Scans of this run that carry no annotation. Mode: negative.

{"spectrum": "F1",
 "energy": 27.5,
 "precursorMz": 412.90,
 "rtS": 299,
 "peaks": [[368.99,100]]}

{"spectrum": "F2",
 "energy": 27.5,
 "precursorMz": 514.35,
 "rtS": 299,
 "peaks": [[514.35,100],[353.34,7],[496.26,5],[497.39,3],[371.31,3],[369.36,3],[432.46,2],[470.24,2],[412.26,2],[370.64,2]]}

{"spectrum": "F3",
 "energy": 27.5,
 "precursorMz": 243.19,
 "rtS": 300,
 "peaks": [[197.13,100],[225.17,24],[224.09,20],[223.07,17],[207.15,15],[127.01,14],[198.13,8],[99.06,7],[243.16,5],[97.10,4]]}

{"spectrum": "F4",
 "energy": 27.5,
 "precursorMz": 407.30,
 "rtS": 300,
 "peaks": [[345.31,100],[343.25,79],[346.29,26],[344.32,18],[353.13,18],[327.34,13],[371.27,13],[289.19,11],[389.32,7],[325.23,7]]}

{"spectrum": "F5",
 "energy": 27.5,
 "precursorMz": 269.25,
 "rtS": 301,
 "peaks": [[251.22,100],[169.09,43],[252.29,12],[197.15,10],[171.14,5],[223.16,4],[170.06,4]]}

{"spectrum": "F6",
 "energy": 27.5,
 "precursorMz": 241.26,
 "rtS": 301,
 "peaks": [[223.12,100],[157.05,25],[197.16,18],[224.15,15],[82.91,13],[139.12,5],[141.11,5],[81.00,2],[225.09,2]]}

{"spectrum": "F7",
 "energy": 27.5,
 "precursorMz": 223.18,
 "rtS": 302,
 "peaks": [[141.02,100],[95.97,17],[195.11,8],[124.10,7],[205.24,5],[223.17,4],[179.14,3],[97.95,3],[123.49,3]]}

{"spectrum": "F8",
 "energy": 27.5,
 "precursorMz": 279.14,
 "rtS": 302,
 "peaks": [[261.04,100],[233.12,99],[234.16,3],[235.12,3],[262.12,3]]}

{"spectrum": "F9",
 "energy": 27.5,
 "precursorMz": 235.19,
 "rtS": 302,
 "peaks": [[191.05,100],[173.06,13],[192.15,7],[217.07,6],[218.04,6],[162.92,4],[120.91,2]]}

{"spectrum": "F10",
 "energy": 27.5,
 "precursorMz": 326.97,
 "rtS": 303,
 "peaks": [[295.17,100],[265.17,68],[308.94,32],[296.29,11],[297.25,10],[251.28,8],[283.20,5],[212.97,3],[165.05,3],[264.25,3]]}

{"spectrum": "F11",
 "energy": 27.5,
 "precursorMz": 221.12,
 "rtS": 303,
 "peaks": [[177.10,100],[203.08,8],[123.09,5]]}

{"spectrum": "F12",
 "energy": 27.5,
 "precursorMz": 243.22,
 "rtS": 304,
 "peaks": [[197.13,100],[140.99,14],[225.18,13],[198.15,10],[223.10,8],[207.18,8],[199.21,3],[84.97,3],[157.15,2]]}

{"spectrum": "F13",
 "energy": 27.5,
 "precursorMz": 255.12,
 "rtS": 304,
 "peaks": [[141.15,100],[113.07,25],[237.14,23],[211.23,5],[97.03,3]]}

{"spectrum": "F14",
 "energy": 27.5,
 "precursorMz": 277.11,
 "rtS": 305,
 "peaks": [[233.16,100],[205.14,62]]}

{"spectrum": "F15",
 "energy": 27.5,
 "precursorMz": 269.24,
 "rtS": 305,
 "peaks": [[225.19,100],[251.12,80],[139.10,34],[156.93,31],[141.06,30],[252.18,19],[226.25,19],[155.09,18],[127.01,13],[140.42,7]]}

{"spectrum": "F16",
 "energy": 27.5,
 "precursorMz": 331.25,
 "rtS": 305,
 "peaks": [[313.28,100],[314.22,25],[331.29,5]]}

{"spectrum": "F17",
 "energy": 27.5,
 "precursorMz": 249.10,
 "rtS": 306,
 "peaks": [[205.11,100],[206.09,6]]}

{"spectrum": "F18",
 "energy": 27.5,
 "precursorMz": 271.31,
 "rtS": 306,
 "peaks": [[253.15,100],[225.14,56],[226.16,18],[254.15,16],[252.29,12],[141.06,7],[142.99,5],[144.05,4],[271.17,3],[113.13,3]]}

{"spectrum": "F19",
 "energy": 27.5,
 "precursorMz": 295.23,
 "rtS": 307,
 "peaks": [[277.17,100],[184.96,62],[278.25,12],[183.18,11],[235.09,10],[251.24,8],[292.16,7],[207.16,6],[186.03,4],[237.16,4]]}

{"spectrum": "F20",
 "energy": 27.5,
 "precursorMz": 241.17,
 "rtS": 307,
 "peaks": [[140.99,100]]}

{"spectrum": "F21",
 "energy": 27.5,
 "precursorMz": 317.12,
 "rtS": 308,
 "peaks": [[273.15,100]]}

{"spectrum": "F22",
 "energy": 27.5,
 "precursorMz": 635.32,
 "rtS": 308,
 "peaks": [[407.24,100],[481.25,21],[408.23,14],[543.27,10],[463.25,7],[307.02,7],[245.01,7],[482.37,4],[253.17,3]]}

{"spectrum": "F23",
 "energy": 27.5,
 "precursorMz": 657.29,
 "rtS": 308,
 "peaks": [[481.34,100],[329.06,47],[565.20,44],[245.08,32],[482.26,20],[566.35,10],[253.21,10],[403.03,6],[381.14,3],[254.37,2]]}

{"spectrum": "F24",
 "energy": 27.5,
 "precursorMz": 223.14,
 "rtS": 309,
 "peaks": [[205.12,100],[223.19,39],[178.16,9],[203.15,5],[179.26,4],[82.86,3],[187.22,3]]}

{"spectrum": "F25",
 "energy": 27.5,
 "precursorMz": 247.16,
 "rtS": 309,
 "peaks": [[203.12,100],[149.13,7]]}

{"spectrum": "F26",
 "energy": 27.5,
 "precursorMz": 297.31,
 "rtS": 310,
 "peaks": [[279.21,100],[197.10,36],[280.22,19],[251.24,16],[169.08,13],[185.08,9],[179.12,8],[237.25,8],[278.27,7],[253.27,4]]}

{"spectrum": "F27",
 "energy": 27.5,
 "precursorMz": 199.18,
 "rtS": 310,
 "peaks": [[199.12,100],[181.09,1]]}

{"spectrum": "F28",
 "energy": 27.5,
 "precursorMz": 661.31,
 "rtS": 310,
 "peaks": [[433.24,100],[507.30,25],[434.35,19],[569.20,12],[489.28,10],[307.03,9],[245.00,6],[508.24,5],[570.25,3],[226.96,2]]}

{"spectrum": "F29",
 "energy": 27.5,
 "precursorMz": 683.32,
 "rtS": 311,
 "peaks": [[507.30,100],[591.18,46],[329.05,42],[245.11,30],[508.38,22],[279.21,12],[592.32,9],[403.05,6],[280.28,3],[381.01,2]]}

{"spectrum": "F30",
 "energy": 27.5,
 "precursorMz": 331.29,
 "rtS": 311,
 "peaks": [[313.24,100],[314.23,22],[279.21,5],[331.20,4]]}

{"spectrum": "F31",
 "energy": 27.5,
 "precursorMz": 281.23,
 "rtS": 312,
 "peaks": [[263.22,100],[206.93,65],[281.35,63],[163.12,49],[236.82,32],[247.01,28],[249.32,17],[264.24,16],[206.17,12],[250.83,12]]}

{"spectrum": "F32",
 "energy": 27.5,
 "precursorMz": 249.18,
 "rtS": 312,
 "peaks": [[205.20,100],[231.12,16],[204.34,7],[151.11,5],[229.15,2]]}

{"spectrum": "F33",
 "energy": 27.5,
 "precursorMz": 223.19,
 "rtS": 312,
 "peaks": [[205.09,100],[178.99,38],[208.08,28],[166.04,25],[223.21,24],[167.06,10],[191.02,9],[195.13,6],[177.17,6],[203.16,6]]}

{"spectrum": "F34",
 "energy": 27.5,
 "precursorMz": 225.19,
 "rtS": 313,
 "peaks": [[225.15,100],[207.13,10],[208.16,1]]}

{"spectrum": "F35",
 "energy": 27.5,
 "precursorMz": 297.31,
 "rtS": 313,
 "peaks": [[182.99,100],[253.25,23],[297.15,17],[183.94,13],[279.14,8],[155.02,7],[139.07,6],[233.13,6],[254.18,5],[197.09,5]]}

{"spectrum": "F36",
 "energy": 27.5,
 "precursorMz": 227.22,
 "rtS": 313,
 "peaks": [[208.19,100],[227.19,82],[209.27,3],[83.01,3]]}

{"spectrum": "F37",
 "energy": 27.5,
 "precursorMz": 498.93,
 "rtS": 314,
 "peaks": [[249.12,100],[225.09,33],[425.43,27],[481.27,20],[426.38,15],[437.22,13],[455.32,12],[250.19,11],[205.34,11],[379.35,11]]}

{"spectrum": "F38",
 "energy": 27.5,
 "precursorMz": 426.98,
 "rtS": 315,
 "peaks": [[319.23,100],[320.26,26],[213.29,24],[369.36,9],[321.28,8],[368.36,7],[370.45,5],[407.34,5],[381.64,2],[363.42,2]]}

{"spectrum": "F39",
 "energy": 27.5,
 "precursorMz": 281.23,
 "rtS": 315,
 "peaks": [[263.13,100],[281.13,67],[264.23,8],[180.92,6],[237.05,6],[248.10,5],[250.89,5],[96.91,5],[221.99,4],[168.07,4]]}

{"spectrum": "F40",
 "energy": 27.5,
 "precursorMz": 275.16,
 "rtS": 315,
 "peaks": [[231.14,100],[177.21,12],[257.18,5]]}

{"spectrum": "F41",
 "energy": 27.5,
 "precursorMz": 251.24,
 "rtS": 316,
 "peaks": [[233.13,100],[251.24,14],[206.10,12],[234.20,9],[231.31,5],[207.20,3]]}

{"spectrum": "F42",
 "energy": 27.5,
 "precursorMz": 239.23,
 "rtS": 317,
 "peaks": [[239.21,100],[221.27,29],[222.34,4],[110.96,2],[82.94,1],[97.22,1],[210.97,1]]}

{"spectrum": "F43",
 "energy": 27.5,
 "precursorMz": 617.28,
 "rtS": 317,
 "peaks": [[437.22,100],[301.22,90],[315.05,64],[241.07,37],[257.18,29],[438.19,20],[302.23,16],[316.12,11],[222.95,6],[455.32,5]]}

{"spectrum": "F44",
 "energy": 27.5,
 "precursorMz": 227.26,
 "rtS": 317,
 "peaks": [[227.20,100],[209.12,4],[210.22,1]]}

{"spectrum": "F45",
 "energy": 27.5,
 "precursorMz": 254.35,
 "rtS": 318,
 "peaks": [[254.42,100],[197.31,47],[234.31,37],[233.22,16],[237.89,12],[211.22,10],[209.31,8],[235.16,7],[183.15,5],[217.06,1]]}

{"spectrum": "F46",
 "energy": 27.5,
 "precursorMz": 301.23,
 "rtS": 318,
 "peaks": [[257.20,100],[203.23,3],[283.20,2]]}

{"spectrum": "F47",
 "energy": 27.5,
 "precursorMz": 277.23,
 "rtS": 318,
 "peaks": [[233.16,100],[259.25,28],[257.26,6],[179.22,6],[275.18,4],[260.15,3]]}

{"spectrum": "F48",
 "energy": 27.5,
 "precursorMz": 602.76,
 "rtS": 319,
 "peaks": [[301.16,100],[277.27,96],[257.15,40],[302.30,14],[278.32,12],[258.22,6],[203.19,4],[299.18,3]]}

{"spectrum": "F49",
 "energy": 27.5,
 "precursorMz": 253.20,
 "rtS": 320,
 "peaks": [[253.34,100],[235.23,1],[97.09,1],[233.19,1]]}

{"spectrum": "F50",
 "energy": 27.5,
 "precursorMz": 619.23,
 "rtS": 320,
 "peaks": [[303.19,100],[439.18,63],[315.04,46],[240.99,30],[304.33,15],[440.32,14],[259.24,9],[316.09,6],[222.88,3],[333.13,2]]}

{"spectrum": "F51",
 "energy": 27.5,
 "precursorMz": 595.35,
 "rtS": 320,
 "peaks": [[279.29,100],[415.17,73],[315.05,48],[240.94,41],[280.32,15],[416.29,11],[315.99,4],[223.04,3]]}

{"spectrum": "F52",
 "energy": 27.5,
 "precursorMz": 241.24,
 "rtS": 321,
 "peaks": [[241.15,100],[223.18,8],[224.38,2]]}

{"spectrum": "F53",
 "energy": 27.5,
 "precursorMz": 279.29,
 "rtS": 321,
 "peaks": [[261.18,100],[262.29,23],[259.30,4],[279.29,4]]}

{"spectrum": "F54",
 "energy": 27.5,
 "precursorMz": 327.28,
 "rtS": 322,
 "peaks": [[283.19,100],[191.28,10],[229.22,3],[284.16,2]]}

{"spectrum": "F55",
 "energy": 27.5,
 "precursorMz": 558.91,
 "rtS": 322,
 "peaks": [[427.44,100],[476.20,35],[329.30,28],[543.39,27],[472.30,24],[539.34,20],[540.00,19],[244.25,18],[445.25,17],[280.03,15]]}

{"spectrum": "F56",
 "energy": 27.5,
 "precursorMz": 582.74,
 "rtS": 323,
 "peaks": [[279.18,100]]}

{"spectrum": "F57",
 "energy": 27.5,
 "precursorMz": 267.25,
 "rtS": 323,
 "peaks": [[267.27,100],[249.34,72],[250.23,16],[83.13,3]]}

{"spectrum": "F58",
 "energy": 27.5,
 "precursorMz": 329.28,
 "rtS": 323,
 "peaks": [[285.22,100],[231.25,6],[311.27,4],[251.26,3]]}

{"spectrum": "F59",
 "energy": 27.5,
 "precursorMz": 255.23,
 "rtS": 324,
 "peaks": [[255.21,100],[237.12,14],[238.46,1],[222.99,1]]}

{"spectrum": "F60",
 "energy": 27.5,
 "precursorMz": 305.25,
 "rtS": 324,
 "peaks": [[261.25,100],[287.18,33],[262.30,9],[288.11,8],[285.26,6],[260.21,6],[303.23,4],[207.28,4],[247.06,3],[206.44,2]]}

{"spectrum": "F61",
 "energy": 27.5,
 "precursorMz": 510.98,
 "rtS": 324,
 "peaks": [[282.31,100],[281.20,88],[153.01,12],[226.90,10],[283.22,6],[496.35,6],[423.25,4],[245.16,4],[448.40,3],[436.58,3]]}

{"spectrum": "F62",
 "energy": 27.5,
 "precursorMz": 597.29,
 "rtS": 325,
 "peaks": [[281.17,100],[417.24,59],[315.09,48],[241.07,45],[282.29,18],[418.32,17],[316.05,3],[223.00,2]]}

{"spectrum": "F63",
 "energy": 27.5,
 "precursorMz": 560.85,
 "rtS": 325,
 "peaks": [[427.44,100],[281.29,86],[255.20,49],[428.51,28],[279.33,21],[256.28,7],[296.15,6],[544.46,5],[282.41,5],[418.33,4]]}

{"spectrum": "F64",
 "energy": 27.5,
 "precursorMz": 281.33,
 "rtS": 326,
 "peaks": [[263.18,100],[281.32,95],[264.22,36],[95.03,4],[260.88,4],[155.21,3],[196.96,3],[110.97,2]]}

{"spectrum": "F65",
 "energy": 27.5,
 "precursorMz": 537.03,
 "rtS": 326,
 "peaks": [[435.31,100],[403.30,93],[336.61,75],[297.27,73],[504.63,58],[506.78,55],[311.40,55],[519.52,48],[298.31,44],[517.36,41]]}

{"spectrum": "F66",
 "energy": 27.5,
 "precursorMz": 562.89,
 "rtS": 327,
 "peaks": [[424.29,100],[429.59,87],[533.39,61],[545.40,60],[325.23,54],[531.27,52],[519.55,44],[501.74,43],[427.12,41],[430.82,39]]}

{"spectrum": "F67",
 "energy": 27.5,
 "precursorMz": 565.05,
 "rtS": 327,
 "peaks": [[281.43,100],[282.29,65]]}

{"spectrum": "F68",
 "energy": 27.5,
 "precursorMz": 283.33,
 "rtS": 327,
 "peaks": [[264.22,100],[283.33,32],[198.15,5],[265.18,5],[126.12,3],[208.04,3]]}

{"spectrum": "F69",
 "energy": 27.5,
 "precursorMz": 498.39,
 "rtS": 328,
 "peaks": [[301.21,100],[257.21,28],[302.28,7],[196.05,4],[214.10,3],[269.28,3],[258.25,2],[203.25,2]]}

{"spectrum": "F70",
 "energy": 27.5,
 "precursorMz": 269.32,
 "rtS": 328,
 "peaks": [[269.25,100],[251.35,57],[252.37,7]]}

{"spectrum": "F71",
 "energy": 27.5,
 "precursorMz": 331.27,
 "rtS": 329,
 "peaks": [[287.32,100],[313.24,53],[314.28,15],[288.27,15],[233.24,14]]}

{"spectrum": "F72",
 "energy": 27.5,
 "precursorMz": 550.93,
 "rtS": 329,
 "peaks": [[478.32,100],[281.33,57],[505.56,39],[311.32,33],[282.28,29],[520.51,29],[532.67,25],[531.54,24],[417.33,23],[506.49,22]]}

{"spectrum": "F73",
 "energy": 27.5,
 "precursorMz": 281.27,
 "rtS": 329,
 "peaks": [[263.25,100],[281.23,74],[264.39,16],[245.11,6],[225.26,5],[211.22,2]]}

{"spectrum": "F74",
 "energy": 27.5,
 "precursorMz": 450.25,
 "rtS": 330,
 "peaks": [[253.18,100],[254.31,7]]}

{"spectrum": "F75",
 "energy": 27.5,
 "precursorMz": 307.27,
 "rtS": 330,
 "peaks": [[289.33,100],[290.33,16],[288.72,12],[271.31,3],[287.17,3],[307.42,3]]}

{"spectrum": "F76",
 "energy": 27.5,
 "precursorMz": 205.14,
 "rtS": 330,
 "peaks": [[205.13,100],[189.12,4],[190.22,2]]}

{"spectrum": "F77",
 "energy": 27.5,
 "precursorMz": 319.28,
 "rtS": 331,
 "peaks": [[275.29,100],[301.26,22],[276.38,7],[299.25,6],[221.22,5],[317.26,4],[302.34,4],[303.17,3]]}

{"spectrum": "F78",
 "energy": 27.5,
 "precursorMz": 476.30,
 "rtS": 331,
 "peaks": [[279.22,100]]}

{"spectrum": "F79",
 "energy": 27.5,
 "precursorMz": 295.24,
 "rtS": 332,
 "peaks": [[277.20,100],[295.26,21],[278.23,17],[259.35,6],[237.01,5],[222.18,5],[253.63,4],[177.26,4],[210.99,4],[207.23,3]]}

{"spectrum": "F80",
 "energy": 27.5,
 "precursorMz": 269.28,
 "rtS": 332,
 "peaks": [[269.17,100],[251.29,23],[225.11,3],[135.29,3],[254.09,2],[225.87,2],[252.46,2],[233.09,2],[106.80,2],[249.08,1]]}

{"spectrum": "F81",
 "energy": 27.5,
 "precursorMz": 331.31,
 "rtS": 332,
 "peaks": [[313.31,100],[314.29,24],[331.26,5]]}

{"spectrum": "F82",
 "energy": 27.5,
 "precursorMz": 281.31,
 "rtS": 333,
 "peaks": [[263.11,100],[281.23,87],[264.24,19],[96.74,11],[237.22,7],[251.10,6],[261.33,4],[211.39,3],[167.21,2]]}

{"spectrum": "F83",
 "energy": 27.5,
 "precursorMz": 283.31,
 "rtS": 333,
 "peaks": [[283.33,100],[265.37,93],[266.39,31],[264.77,12],[264.14,10],[206.86,5],[131.09,3],[246.19,2]]}

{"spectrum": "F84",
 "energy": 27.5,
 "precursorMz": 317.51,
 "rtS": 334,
 "peaks": [[298.48,100],[299.20,4]]}

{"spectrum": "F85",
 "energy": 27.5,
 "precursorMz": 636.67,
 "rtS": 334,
 "peaks": [[295.23,100],[605.53,84],[318.58,66],[379.34,52],[296.41,41],[319.45,35],[367.87,35],[418.18,32],[417.33,31],[579.74,29]]}

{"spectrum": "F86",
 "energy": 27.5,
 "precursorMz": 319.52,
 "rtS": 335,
 "peaks": [[298.43,100],[299.63,11]]}

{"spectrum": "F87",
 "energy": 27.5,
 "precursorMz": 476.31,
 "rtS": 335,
 "peaks": [[279.24,100],[280.29,10]]}

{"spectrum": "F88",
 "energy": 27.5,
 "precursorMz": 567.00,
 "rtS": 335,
 "peaks": [[549.37,100],[535.47,80],[550.29,62],[536.55,45],[295.26,44],[313.30,38],[512.29,36],[523.56,35],[550.92,32],[538.28,31]]}

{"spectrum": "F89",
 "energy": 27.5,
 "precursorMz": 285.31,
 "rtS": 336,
 "peaks": [[266.16,100],[267.20,11]]}

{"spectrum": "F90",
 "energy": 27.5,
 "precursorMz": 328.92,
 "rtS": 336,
 "peaks": [[311.28,100],[310.35,17],[285.34,14],[312.34,10],[283.39,4],[313.40,4],[293.23,3]]}

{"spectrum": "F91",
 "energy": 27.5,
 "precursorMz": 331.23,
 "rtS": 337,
 "peaks": [[313.34,100],[314.29,14],[331.30,3]]}

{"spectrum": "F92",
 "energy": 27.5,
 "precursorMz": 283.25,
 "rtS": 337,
 "peaks": [[283.25,100],[265.31,77],[266.28,32]]}

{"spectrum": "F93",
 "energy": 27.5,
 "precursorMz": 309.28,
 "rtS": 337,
 "peaks": [[291.29,100],[292.36,34],[309.31,33],[217.08,20],[191.05,17],[265.36,15],[209.79,8],[183.39,8],[253.08,7],[215.36,6]]}

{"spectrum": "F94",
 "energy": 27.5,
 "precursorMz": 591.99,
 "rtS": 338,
 "peaks": [[431.33,100],[516.27,51],[514.22,14],[530.35,11],[457.20,8],[309.20,8],[281.35,8],[325.20,8],[547.33,6],[534.38,6]]}

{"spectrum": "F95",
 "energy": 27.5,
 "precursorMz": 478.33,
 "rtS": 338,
 "peaks": [[281.20,100]]}

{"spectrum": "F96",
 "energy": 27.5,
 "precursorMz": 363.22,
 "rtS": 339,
 "peaks": [[271.15,100],[289.16,56]]}

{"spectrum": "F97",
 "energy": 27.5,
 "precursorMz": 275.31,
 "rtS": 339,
 "peaks": [[231.19,100],[257.14,13],[177.08,12]]}

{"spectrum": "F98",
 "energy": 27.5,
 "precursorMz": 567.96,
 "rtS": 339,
 "peaks": [[407.24,100],[433.31,3]]}

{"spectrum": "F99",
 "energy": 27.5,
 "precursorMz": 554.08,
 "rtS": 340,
 "peaks": [[407.26,100],[433.25,3]]}

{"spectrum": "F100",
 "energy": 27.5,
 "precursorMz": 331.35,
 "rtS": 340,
 "peaks": [[313.32,100],[314.22,23],[331.30,5]]}

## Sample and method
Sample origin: Rattus norvegicus
Instrument: Thermo Q Exactive Orbitrap
Sample: method: negative mode, reversed phase C18-PFP; material: brain tissue; chromatography: Reversed phase; ACE Excel 2 C18-PFP (100 x 2.1mm, 2um)
Project: Cocaine administration and withdrawal
